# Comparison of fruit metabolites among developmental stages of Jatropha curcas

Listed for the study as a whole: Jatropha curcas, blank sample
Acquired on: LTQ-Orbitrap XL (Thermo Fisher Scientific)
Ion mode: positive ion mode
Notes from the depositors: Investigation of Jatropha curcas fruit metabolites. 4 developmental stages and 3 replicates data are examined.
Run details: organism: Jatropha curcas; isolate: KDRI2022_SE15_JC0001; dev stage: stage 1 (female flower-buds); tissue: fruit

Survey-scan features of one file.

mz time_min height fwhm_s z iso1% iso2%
298.802 5.42 4.6e5 9 - - -
382.763 5.42 4.3e5 9 - - -
632.650 5.42 3.3e5 8 - - -
466.725 5.42 3.2e5 7 - - -
448.753 5.42 3.1e5 9 - - -
532.714 5.42 2.9e5 7 - - -
550.686 5.42 2.4e5 8 - - -
616.675 5.42 2.1e5 7 - - -
638.606 5.42 2.0e5 7 - - -
293.188 5.42 1.9e5 24 1 17 -
450.751 5.42 1.2e5 9 - - -
618.673 5.42 1.2e5 7 - - -
534.712 5.42 1.2e5 7 - - -
189.053 5.42 7.8e4 15 - - -
195.042 5.42 7.7e4 24 - - -
335.199 5.42 7.6e4 24 - - -
279.136 5.42 6.6e4 15 - - -
552.684 5.42 5.8e4 7 - - -
140.011 5.45 4.4e5 15 - - -
202.030 5.45 3.2e5 15 - - -
716.611 5.45 2.6e5 7 - - -
800.573 5.45 2.0e5 7 - - -
634.648 5.45 1.9e5 8 - - -
700.637 5.45 1.7e5 8 - - -
718.609 5.45 1.7e5 8 - - -
802.571 5.45 1.6e5 7 - - -
784.599 5.45 1.6e5 7 - - -
884.535 5.45 1.6e5 7 - - -
886.533 5.45 1.5e5 7 - - -
868.561 5.45 1.4e5 8 - - -
968.496 5.45 1.0e5 7 - - -
702.635 5.45 1.0e5 7 - - -
952.523 5.45 9.9e4 7 - - -
786.597 5.45 9.6e4 7 - - -
870.559 5.45 9.2e4 7 - - -
970.497 5.45 9.1e4 11 - - -
630.672 5.45 8.8e4 10 1 42 -
1054.456 5.45 8.7e4 5 - - -
209.105 5.45 8.2e4 24 - - -
342.861 5.45 8.1e4 10 - - -
1052.459 5.45 7.3e4 10 - - -
106.951 5.47 5.2e5 13 - - -
510.784 5.47 1.0e5 8 - - -
426.823 5.47 9.5e4 6 - - -
258.900 5.47 9.3e4 8 - - -
678.707 5.47 9.0e4 8 - - -
594.746 5.47 8.9e4 8 - - -
647.237 5.47 8.0e4 20 - - -
846.631 5.47 7.7e4 6 - - -
756.615 5.47 7.0e4 10 - - -
840.577 5.47 6.9e4 8 - - -
930.592 5.47 6.4e4 6 - - -
610.720 5.50 4.8e5 10 - - -
694.681 5.50 4.3e5 10 - - -
778.643 5.50 3.6e5 10 1 21 66
862.604 5.50 3.3e5 10 1 28 74
696.679 5.50 2.5e5 10 - - -
946.566 5.50 2.4e5 8 1 27 79
612.717 5.50 2.3e5 10 - - -
444.795 5.50 2.3e5 10 - - -
829.610 5.50 2.0e5 8 1 58 30
787.629 5.50 1.7e5 8 1 52 37
871.591 5.50 1.7e5 8 1 76 -
1030.528 5.50 1.5e5 8 - - -
955.552 5.50 1.5e5 6 1 73 40
192.910 5.50 1.4e5 11 - - -
703.667 5.50 1.3e5 8 1 63 -
786.630 5.50 1.3e5 8 - - -
1032.526 5.50 1.2e5 8 - - -
828.611 5.50 1.2e5 8 - - -
702.668 5.50 1.1e5 8 - - -
870.591 5.50 9.8e4 8 - - -
762.669 5.50 8.8e4 8 - - -
905.585 5.50 8.4e4 6 1 81 -
660.687 5.50 6.7e4 6 - - -
821.623 5.50 6.5e4 6 - - -
122.920 5.50 6.4e4 18 - - -
782.638 5.50 6.1e4 8 - - -
737.661 5.50 5.8e4 6 - - -
336.949 5.53 1.8e5 13 - - -
882.574 5.53 1.8e5 9 - - -
745.648 5.53 1.8e5 8 1 54 39
210.882 5.53 1.5e5 11 - - -
913.571 5.53 1.5e5 8 1 67 -
542.828 5.53 1.3e5 8 - - -
1005.520 5.53 1.2e5 6 1 89 60
458.866 5.53 1.2e5 8 - - -
744.649 5.53 1.1e5 8 - - -
122.929 5.53 1.1e5 8 - - -
1130.464 5.53 1.1e5 6 - - -
626.789 5.53 1.0e5 8 - - -
661.686 5.53 9.2e4 8 1 47 -
997.533 5.53 9.2e4 8 1 92 49
1040.514 5.53 8.3e4 6 - - -
420.911 5.53 7.6e4 6 - - -
754.137 5.53 7.6e4 6 - - -
290.840 5.53 7.2e4 11 - - -
710.750 5.53 7.0e4 6 - - -
206.890 5.53 6.9e4 11 - - -
796.118 5.53 6.7e4 6 - - -
1039.514 5.53 6.6e4 6 - - -
954.553 5.53 6.4e4 8 - - -
530.754 5.53 5.9e4 8 - - -
962.540 5.55 4.8e5 9 1 52 105
546.728 5.55 3.8e5 9 - - -
294.844 5.55 3.3e5 9 - - -
1048.500 5.55 3.2e5 9 - - -
753.635 5.55 3.0e5 8 1 67 27
837.597 5.55 2.5e5 8 1 76 32
462.767 5.55 2.5e5 9 - - -
1046.502 5.55 2.4e5 9 1 43 -
752.636 5.55 2.3e5 8 - - -
921.559 5.55 2.1e5 8 1 67 -
630.690 5.55 2.0e5 9 - - -
714.651 5.55 1.8e5 9 - - -
798.612 5.55 1.8e5 9 - - -
836.598 5.55 1.5e5 6 - - -
966.536 5.55 1.5e5 9 - - -
669.673 5.55 1.5e5 8 1 54 -
1132.462 5.55 1.4e5 8 1 38 34
378.805 5.55 1.3e5 9 - - -
668.674 5.55 1.2e5 9 - - -
126.921 5.55 1.1e5 11 - - -
168.930 5.55 1.0e5 13 - - -
1050.499 5.55 9.7e4 8 - - -
920.560 5.55 8.9e4 6 - - -
1004.521 5.55 7.4e4 6 - - -
1089.482 5.55 7.3e4 6 1 96 -
318.939 5.55 7.3e4 6 - - -
315.950 5.55 5.8e4 11 - - -
586.877 5.58 4.2e5 5 - - -
670.838 5.58 3.2e5 5 - - -
122.923 5.58 2.8e5 8 - - -
122.927 5.58 2.5e5 9 - - -
501.980 5.58 2.2e5 6 - - -
669.903 5.58 1.4e5 8 - - -
707.859 5.58 1.3e5 8 - - -
194.033 5.58 1.1e5 15 - - -
231.989 5.58 9.3e4 13 - - -
206.891 5.58 8.9e4 9 - - -
290.855 5.58 8.7e4 8 - - -
539.936 5.58 8.5e4 6 - - -
585.941 5.58 7.9e4 6 - - -
206.881 5.58 7.4e4 11 - - -
709.857 5.58 6.2e4 6 - - -
418.954 5.60 6.0e5 5 - - -
246.181 5.60 5.1e5 5 - - -
418.018 5.60 3.8e5 6 - - -
464.736 5.60 3.7e5 7 - - -
380.062 5.60 3.6e5 8 - - -
382.773 5.60 2.1e5 7 - - -
175.122 5.60 1.8e5 7 - - -
420.017 5.60 9.8e4 6 - - -
175.144 5.60 9.6e4 5 - - -
124.096 5.60 6.7e4 5 - - -
503.978 5.60 6.6e4 6 - - -
279.172 5.60 6.1e4 24 - - -
382.061 5.60 6.1e4 6 - - -
170.093 5.63 4.9e5 9 - - -
342.107 5.63 4.8e5 10 1 12 -
214.850 5.63 4.2e5 7 - - -
311.052 5.63 4.1e5 9 - - -
298.811 5.63 3.2e5 5 - - -
176.116 5.63 1.5e5 7 - - -
544.738 5.66 5.6e5 10 - - -
198.124 5.66 3.0e5 7 - - -
156.077 5.66 3.0e5 26 - - -
143.574 5.66 1.3e5 7 - - -
440.083 5.66 1.2e5 7 - - -
152.579 5.66 1.1e5 12 - - -
221.024 5.66 6.4e4 10 - - -
468.827 5.69 5.0e5 5 - - -
298.993 5.69 4.1e5 10 1 8 9
557.112 5.69 2.9e5 9 1 20 -
150.076 5.69 2.2e5 5 - - -
372.848 5.69 1.8e5 5 - - -
136.940 5.69 1.7e5 7 - - -
566.804 5.69 1.7e5 5 - - -
201.993 5.69 1.7e5 22 - - -
454.829 5.69 1.6e5 7 - - -
434.926 5.69 1.2e5 7 - - -
332.894 5.69 1.2e5 7 - - -
234.917 5.69 1.2e5 5 - - -
492.785 5.69 1.1e5 5 - - -
174.887 5.69 1.0e5 7 - - -
671.845 5.69 7.4e4 10 - - -
348.871 5.69 6.8e4 7 - - -
373.030 5.69 6.3e4 10 - - -
437.937 5.72 3.8e5 7 - - -
339.960 5.72 3.3e5 7 - - -
268.103 5.72 2.9e5 10 - - -
144.006 5.72 2.7e5 7 - - -
381.080 5.72 2.5e5 12 - - -
196.961 5.72 1.6e5 10 - - -
416.873 5.72 1.6e5 8 - - -
203.103 5.72 1.5e5 10 - - -
180.087 5.72 1.2e5 8 - - -
430.871 5.72 7.1e4 7 - - -
142.026 5.72 6.2e4 8 - - -
286.113 5.75 5.7e5 7 - - -
